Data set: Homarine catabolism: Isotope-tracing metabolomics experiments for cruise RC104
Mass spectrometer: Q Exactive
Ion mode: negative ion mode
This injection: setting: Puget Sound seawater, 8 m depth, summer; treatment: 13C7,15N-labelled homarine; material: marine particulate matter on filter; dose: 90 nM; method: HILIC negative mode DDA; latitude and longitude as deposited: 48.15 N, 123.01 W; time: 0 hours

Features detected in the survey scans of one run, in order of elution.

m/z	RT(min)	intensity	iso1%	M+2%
292.1917	0.06	2.3e4	-	-
63.9912	0.08	3.7e4	-	-
169.9279	0.11	4.2e4	-	-
273.9170	0.11	1.9e4	-	-
188.8968	0.13	2.3e4	-	-
125.8990	0.13	2.0e4	-	-
61.0168	0.15	6.2e4	-	-
212.2364	0.15	2.0e4	-	-
134.8637	0.15	1.3e4	-	-
130.9300	0.17	1.2e4	-	-
98.9477	0.20	8.5e4	-	-
139.9165	0.20	1.4e4	-	-
117.0193	0.20	1.4e4	-	-
61.0096	0.26	1.4e4	-	-
160.0142	0.29	1.2e4	-	-
125.0708	0.31	1.6e4	-	-
85.0394	0.31	1.2e4	-	-
61.0171	0.33	3.9e4	-	-
73.0282	0.33	2.9e4	-	-
61.0024	0.33	2.0e4	-	-
204.0882	0.33	1.9e4	-	-
122.0712	0.33	1.9e4	-	-
212.2379	0.33	1.5e4	-	-
134.8639	0.33	1.4e4	-	-
124.0585	0.33	1.4e4	-	-
176.0820	0.33	1.2e4	-	-
141.0003	0.37	8.2e4	-	-
121.0281	0.37	2.3e4	-	-
211.2792	0.39	4.6e4	-	-
61.0362	0.39	2.5e4	-	-
147.0301	0.39	1.5e4	-	-
61.9839	0.39	1.5e4	-	-
61.0357	0.41	1.8e4	-	-
61.0071	0.41	1.3e4	-	-
103.9976	0.44	1.5e4	-	-
61.0167	0.46	5.0e4	-	-
121.0282	0.46	1.7e4	-	-
123.6803	0.46	1.2e4	-	-
212.8768	0.48	1.6e4	-	-
143.0702	0.48	1.2e4	-	-
107.9329	0.50	1.9e4	-	-
236.1245	0.50	1.3e4	-	-
158.0714	0.52	1.7e4	-	-
117.0192	0.52	1.7e4	-	-
182.9305	0.56	2.2e4	-	-
400.8674	0.56	1.6e4	-	-
171.1018	0.56	1.1e4	-	-
211.2796	0.58	3.9e4	-	-
121.0283	0.61	3.2e4	-	-
61.0168	0.65	7.1e4	-	-
61.1149	0.65	5.8e4	-	-
158.9553	0.65	1.2e4	-	-
125.8990	0.68	1.9e4	-	-
160.0142	0.68	1.1e4	-	-
157.0510	0.70	7.2e4	-	-
185.0825	0.70	2.7e4	-	-
67.0289	0.70	2.0e4	-	-
120.0191	0.70	1.7e4	-	-
101.0343	0.70	1.6e4	-	-
79.0289	0.70	1.5e4	-	-
117.0445	0.70	1.5e4	-	-
61.9839	0.70	1.3e4	-	-
212.1327	0.74	3.6e4	-	-
160.9484	0.74	2.3e4	-	-
61.0263	0.74	1.7e4	-	-
250.0363	0.74	1.5e4	-	-
277.1442	0.76	1.3e4	-	-
265.1572	0.76	1.2e4	-	-
210.0776	0.76	1.2e4	-	-
211.2788	0.78	6.1e4	-	-
212.1310	0.78	4.4e4	-	-
61.0038	0.78	1.7e4	-	-
312.0110	0.78	1.6e4	-	-
198.0778	0.83	2.1e4	-	-
188.0921	0.83	1.2e4	-	-
94.0366	0.83	1.2e4	-	-
76.9867	0.85	3.8e4	-	-
160.0619	0.85	2.1e4	-	-
76.9900	0.85	1.5e4	-	-
61.0171	0.88	2.7e4	-	-
84.0190	0.88	1.9e4	-	-
95.9844	0.88	1.6e4	-	-
97.0394	0.89	8.0e4	-	-
125.0344	0.89	5.4e4	-	-
149.0458	0.89	5.2e4	-	-
161.0459	0.89	3.9e4	-	-
148.0619	0.89	3.4e4	-	-
94.0034	0.89	2.7e4	-	-
187.0618	0.89	2.6e4	-	-
139.0502	0.89	2.2e4	-	-
150.0298	0.89	2.1e4	-	-
216.0883	0.89	2.0e4	-	-
204.0883	0.89	1.9e4	-	-
151.0614	0.89	1.8e4	-	-
99.0551	0.89	1.6e4	-	-
110.0235	0.89	1.6e4	-	-
62.9841	0.89	1.2e4	-	-
149.0822	0.89	1.1e4	-	-
61.0166	0.91	6.1e4	-	-
61.0085	0.91	1.3e4	-	-
61.9980	0.93	2.6e4	-	-
157.0106	0.98	1.4e4	-	-
117.0545	0.98	1.4e4	-	-
145.9696	0.98	1.2e4	-	-
198.0779	1.00	2.9e4	-	-
90.0084	1.02	3.2e4	-	-
474.2853	1.02	1.2e4	-	-
310.8774	1.05	2.4e4	-	-
313.9093	1.05	1.7e4	-	-
416.8416	1.05	1.6e4	-	-
294.1789	1.05	1.4e4	-	-
212.0257	1.07	1.6e4	-	-
178.9331	1.07	1.5e4	-	-
61.0091	1.07	1.2e4	-	-
131.0351	1.09	8.3e4	-	-
96.9761	1.09	4.1e4	-	-
172.0619	1.09	3.1e4	-	-
96.0078	1.09	2.7e4	-	-
191.0932	1.09	1.9e4	-	-
191.0566	1.09	1.6e4	-	-
148.0618	1.09	1.4e4	-	-
120.0191	1.09	1.4e4	-	-
337.3303	1.09	1.3e4	-	-
87.0074	1.09	1.2e4	-	-
94.0398	1.09	1.2e4	-	-
137.0709	1.09	1.2e4	-	-
171.0667	1.11	7.2e4	-	-
84.0190	1.11	1.8e4	-	-
117.0192	1.11	1.6e4	-	-
117.0908	1.11	1.4e4	-	-
204.9124	1.13	5.7e4	-	-
244.9055	1.13	4.0e4	-	-
94.0366	1.13	1.2e4	-	-
144.9743	1.15	5.5e4	-	-
139.0502	1.15	1.2e4	-	-
109.0758	1.15	1.1e4	-	-
61.0171	1.18	4.6e4	-	-
211.0665	1.18	1.4e4	-	-
121.0283	1.20	2.3e4	-	-
212.2363	1.20	1.8e4	-	-
61.1150	1.22	8.2e4	-	-
350.8698	1.22	1.6e4	-	-
166.9565	1.24	6.2e4	-	-
334.8959	1.24	3.7e4	-	-
61.0167	1.24	3.3e4	-	-
400.8674	1.24	2.4e4	-	-
115.0388	1.24	1.4e4	-	-
114.9005	1.24	1.2e4	-	-
122.0347	1.29	8.3e4	-	-
66.0085	1.29	4.0e4	-	-
212.0174	1.29	3.9e4	-	-
149.0458	1.29	3.1e4	-	-
140.0454	1.29	2.3e4	-	-
166.0612	1.29	1.7e4	-	-
150.0299	1.29	1.6e4	-	-
216.0883	1.29	1.4e4	-	-
110.0235	1.29	1.3e4	-	-
297.1527	1.31	2.2e4	-	-
61.0036	1.31	1.4e4	-	-
61.0165	1.33	6.6e4	-	-
315.0634	1.35	4.4e4	-	-
365.0601	1.35	3.7e4	-	-
294.1791	1.35	1.6e4	-	-
61.1150	1.37	8.6e4	-	-
301.0477	1.37	8.5e4	-	-
312.0110	1.37	1.6e4	-	-
61.0032	1.37	1.3e4	-	-
131.0351	1.40	6.4e4	-	-
89.0132	1.40	2.0e4	-	-
209.0849	1.40	1.8e4	-	-
287.0322	1.42	4.8e4	-	-
61.0359	1.42	3.1e4	-	-
133.9435	1.42	1.6e4	-	-
211.7865	1.42	1.5e4	-	-
353.0097	1.42	1.4e4	-	-
237.0350	1.44	5.6e4	-	-
61.0168	1.44	4.1e4	-	-
308.0054	1.44	2.6e4	-	-
195.0689	1.46	2.4e4	-	-
416.8413	1.46	1.5e4	-	-
61.0037	1.48	1.4e4	-	-
276.0333	1.48	1.2e4	-	-
68.0129	1.51	5.6e4	-	-
107.0367	1.51	2.0e4	-	-
146.0349	1.51	2.0e4	-	-
85.0394	1.51	1.6e4	-	-
317.0425	1.51	1.4e4	-	-
312.9014	1.51	1.4e4	-	-
101.0344	1.51	1.3e4	-	-
135.0347	1.51	1.3e4	-	-
65.9972	1.53	4.2e4	-	-
203.0133	1.53	1.7e4	-	-
305.0816	1.53	1.3e4	-	-
212.1155	1.53	1.2e4	-	-
139.0164	1.53	1.2e4	-	-
294.9033	1.55	5.0e4	-	-
99.0187	1.57	6.5e4	-	-
211.2793	1.57	6.0e4	-	-
212.8744	1.57	5.7e4	-	-
171.1382	1.57	4.5e4	-	-
207.0659	1.57	1.4e4	-	-
61.0099	1.57	1.2e4	-	-
141.0003	1.59	8.4e4	-	-
212.0180	1.59	4.3e4	-	-
249.0319	1.59	4.2e4	-	-
209.0943	1.59	3.2e4	-	-
225.1125	1.59	2.1e4	-	-
114.9005	1.59	1.5e4	-	-
61.0046	1.59	1.3e4	-	-
173.0047	1.59	1.1e4	-	-
273.9168	1.61	1.3e4	-	-
121.0282	1.64	2.3e4	-	-
288.9974	1.64	1.7e4	-	-
207.0293	1.64	1.5e4	-	-
193.0499	1.64	1.1e4	-	-
61.0361	1.66	3.9e4	-	-
199.0969	1.66	2.9e4	-	-
212.1230	1.66	1.7e4	-	-
195.1021	1.66	1.6e4	-	-
212.0254	1.66	1.5e4	-	-
74.0235	1.68	2.3e4	-	-
143.9146	1.68	1.2e4	-	-
239.0920	1.70	2.1e4	-	-
152.0455	1.70	1.6e4	-	-
165.0400	1.70	1.6e4	-	-
357.1189	1.70	1.3e4	-	-
253.1441	1.70	1.3e4	-	-
164.0455	1.70	1.1e4	-	-
115.0501	1.70	1.1e4	-	-
211.2786	1.72	4.7e4	-	-
66.0085	1.72	2.6e4	-	-
181.0498	1.72	2.1e4	-	-
267.1235	1.72	1.8e4	-	-
138.0298	1.72	1.5e4	-	-
104.0243	1.72	1.5e4	-	-
94.0034	1.72	1.3e4	-	-
84.0190	1.72	1.3e4	-	-
139.0390	1.72	1.3e4	-	-
173.0222	1.72	1.3e4	-	-
107.0367	1.72	1.3e4	-	-
221.0814	1.72	1.2e4	-	-
319.1395	1.74	1.8e4	-	-
114.9329	1.74	1.2e4	-	-
158.0072	1.76	4.2e4	-	-
179.0341	1.76	2.8e4	-	-
187.0605	1.76	1.2e4	-	-
147.0836	1.79	5.2e4	-	-
153.0216	1.81	4.4e4	-	-
245.0663	1.81	2.5e4	-	-
253.0713	1.81	1.4e4	-	-
121.0282	1.83	3.0e4	-	-
403.1606	1.83	1.5e4	-	-
347.1344	1.83	1.3e4	-	-
503.1434	1.83	1.3e4	-	-
105.9347	1.85	3.7e4	-	-
241.0713	1.85	2.4e4	-	-
159.0064	1.85	2.2e4	-	-
61.0256	1.85	1.5e4	-	-
197.0811	1.88	6.3e4	-	-
225.0069	1.88	4.9e4	-	-
117.0909	1.88	2.0e4	-	-
153.0911	1.88	1.6e4	-	-
89.0415	1.88	1.4e4	-	-
227.1072	1.88	1.3e4	-	-
213.1599	1.88	1.1e4	-	-
141.0003	1.90	6.6e4	-	-
163.0615	1.90	4.6e4	-	-
159.0837	1.90	1.9e4	-	-
95.0602	1.90	1.4e4	-	-
207.1382	1.90	1.4e4	-	-
329.1239	1.92	1.8e4	-	-
165.0182	1.92	1.6e4	-	-
333.1189	1.92	1.5e4	-	-
257.1029	1.92	1.4e4	-	-
250.0363	1.92	1.1e4	-	-
211.2787	1.94	5.0e4	-	-
273.0978	1.94	2.3e4	-	-
183.1019	1.94	1.9e4	-	-
99.0439	1.94	1.8e4	-	-
265.1573	1.94	1.5e4	-	-
145.0509	1.96	8.6e4	-	-
213.9631	1.96	8.3e4	-	-
150.0662	1.96	3.9e4	-	-
76.9867	1.96	2.2e4	-	-
242.1758	1.96	1.6e4	-	-
164.0819	1.96	1.4e4	-	-
277.1554	1.96	1.3e4	-	-
162.0776	1.96	1.2e4	-	-
355.1873	1.96	1.2e4	-	-
121.0282	1.99	3.1e4	-	-
112.9843	1.99	2.3e4	-	-
212.3615	1.99	1.3e4	-	-
164.0343	1.99	1.2e4	-	-
61.1150	2.01	8.2e4	-	-
211.2793	2.01	4.3e4	-	-
225.0761	2.01	2.0e4	-	-
371.0648	2.01	1.6e4	-	-
236.1244	2.01	1.3e4	-	-
185.0070	2.01	1.2e4	-	-
185.0812	2.01	1.1e4	-	-
159.1017	2.03	1.2e4	-	-
227.0921	2.05	7.4e4	-	-
145.0859	2.05	2.5e4	-	-
211.7864	2.08	1.4e4	-	-
61.0167	2.10	6.8e4	-	-
255.0871	2.10	4.7e4	-	-
171.1017	2.10	4.6e4	-	-
217.0415	2.10	2.0e4	-	-
125.8991	2.12	2.8e4	-	-
375.1294	2.12	2.4e4	-	-
107.9329	2.12	1.7e4	-	-
127.8962	2.12	1.4e4	-	-
141.0181	2.12	1.2e4	-	-
94.0366	2.12	1.2e4	-	-
123.9008	2.14	5.6e4	-	-
61.0361	2.14	3.6e4	-	-
184.0147	2.14	2.0e4	-	-
171.1130	2.14	1.9e4	-	-
193.1074	2.17	3.1e4	-	-
179.0375	2.17	2.1e4	-	-
212.1105	2.17	1.2e4	-	-
180.0327	2.19	7.9e4	-	-
514.3238	2.19	2.5e4	-	-
294.1790	2.19	1.5e4	-	-
125.0233	2.19	1.2e4	-	-
149.0597	2.21	3.5e4	-	-
338.2447	2.21	2.6e4	-	-
61.0020	2.21	2.5e4	-	-
401.2401	2.21	2.1e4	-	-
105.0544	2.21	1.8e4	-	-
189.0774	2.21	1.6e4	-	-
198.0779	2.21	1.6e4	-	-
173.0070	2.24	2.4e4	-	-
229.1552	2.24	2.3e4	-	-
248.9729	2.24	2.1e4	-	-
281.2483	2.24	1.9e4	-	-
153.0183	2.24	1.4e4	-	-
137.0233	2.24	1.3e4	-	-
158.9553	2.24	1.2e4	-	-
212.1160	2.24	1.2e4	-	-
211.9115	2.26	2.7e4	-	-
193.0499	2.26	1.6e4	-	-
229.0713	2.26	1.5e4	-	-
92.0203	2.27	8.2e4	-	-
93.0176	2.27	5.7e4	-	-
61.0171	2.27	3.8e4	-	-
305.1240	2.27	3.4e4	-	-
97.0282	2.27	1.7e4	-	-
227.0556	2.27	1.2e4	-	-
63.9912	2.27	1.2e4	-	-
373.0807	2.30	4.3e4	-	-
181.9909	2.30	2.9e4	-	-
212.0188	2.30	2.4e4	-	-
297.0282	2.32	1.5e4	-	-
141.0002	2.34	7.1e4	-	-
172.0145	2.34	3.9e4	-	-
107.0489	2.34	1.7e4	-	-
111.0439	2.34	1.6e4	-	-
269.0664	2.34	1.6e4	-	-
134.8638	2.34	1.4e4	-	-
337.3303	2.34	1.3e4	-	-
112.0391	2.34	1.2e4	-	-
225.1603	2.36	7.7e4	-	-
363.1294	2.36	6.8e4	-	-
224.9846	2.36	5.1e4	-	-
131.0702	2.36	4.9e4	-	-
187.0603	2.36	4.7e4	-	-
157.0860	2.36	4.0e4	-	-
215.0919	2.36	3.0e4	-	-
135.0440	2.36	2.8e4	-	-
193.0862	2.36	2.1e4	-	-
214.1440	2.36	1.9e4	-	-
127.0753	2.36	1.9e4	-	-
297.1704	2.36	1.6e4	-	-
151.0390	2.36	1.3e4	-	-
173.0451	2.36	1.3e4	-	-
291.1081	2.36	1.2e4	-	-
351.1293	2.39	7.5e4	-	-
93.0000	2.39	6.6e4	-	-
61.1149	2.39	5.9e4	-	-
155.0703	2.39	4.2e4	-	-
245.1026	2.39	3.7e4	-	-
238.1274	2.39	3.3e4	-	-
143.0702	2.39	3.1e4	-	-
125.0596	2.39	3.0e4	-	-
185.0810	2.39	2.8e4	-	-
169.0861	2.39	2.4e4	-	-
115.0388	2.39	2.3e4	-	-
201.0762	2.39	2.3e4	-	-
293.1504	2.39	2.2e4	-	-
126.9038	2.39	2.2e4	-	-
127.0388	2.39	2.1e4	-	-
243.0870	2.39	2.0e4	-	-
215.0553	2.39	1.9e4	-	-
143.0339	2.39	1.5e4	-	-
161.0456	2.39	1.3e4	-	-
165.0183	2.39	1.2e4	-	-
183.0654	2.39	1.2e4	-	-
265.1290	2.41	6.8e4	-	-
153.0311	2.41	4.5e4	-	-
